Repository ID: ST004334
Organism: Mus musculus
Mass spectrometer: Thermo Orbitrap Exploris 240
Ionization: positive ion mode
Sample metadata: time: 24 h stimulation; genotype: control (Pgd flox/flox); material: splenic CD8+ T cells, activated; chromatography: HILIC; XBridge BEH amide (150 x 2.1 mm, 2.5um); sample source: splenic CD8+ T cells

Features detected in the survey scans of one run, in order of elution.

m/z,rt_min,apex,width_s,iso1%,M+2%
249.134,4.47,1.2e5,15,10,-
327.201,4.47,1.1e5,33,-,-
745.092,4.47,6.3e4,49,-,-
127.099,4.47,4.0e4,20,-,-
200.232,4.49,1.5e5,11,-,-
156.149,4.49,6.1e4,27,-,-
143.154,4.49,5.7e4,22,-,-
195.118,4.49,3.9e4,20,-,-
284.207,4.51,4.9e5,29,10,-
739.101,4.51,1.1e5,50,-,-
125.107,4.51,4.2e4,33,-,-
240.180,4.53,7.4e5,39,9,-
185.165,4.53,6.7e5,17,8,-
182.165,4.53,2.7e5,34,8,-
201.159,4.53,6.6e4,26,-,-
372.259,4.53,5.6e4,22,-,-
212.212,4.53,5.6e4,24,-,-
388.254,4.55,6.1e5,16,15,-
328.233,4.55,1.8e5,26,13,-
811.668,4.55,7.2e4,58,52,-
769.129,4.55,5.1e4,31,-,-
767.132,4.57,4.5e4,26,-,-
250.093,4.59,1.3e5,20,14,-
743.095,4.61,9.9e4,52,-,-
210.196,4.64,6.7e5,42,-,-
432.280,4.64,2.9e5,18,21,-
167.154,4.64,1.9e5,41,-,-
141.138,4.64,1.4e5,43,-,-
771.126,4.64,4.2e4,24,-,-
202.078,4.66,5.9e5,29,-,-
741.098,4.66,1.4e5,49,-,-
737.103,4.70,5.7e4,49,-,-
202.175,4.70,4.3e4,22,-,-
202.186,4.75,4.7e4,24,-,-
476.305,4.77,1.5e5,21,20,-
272.185,4.77,6.1e4,24,-,-
211.107,4.84,1.7e5,26,7,-
202.183,4.87,1.4e5,6,-,-
202.186,4.87,4.9e4,9,-,-
170.083,4.87,4.1e4,7,-,-
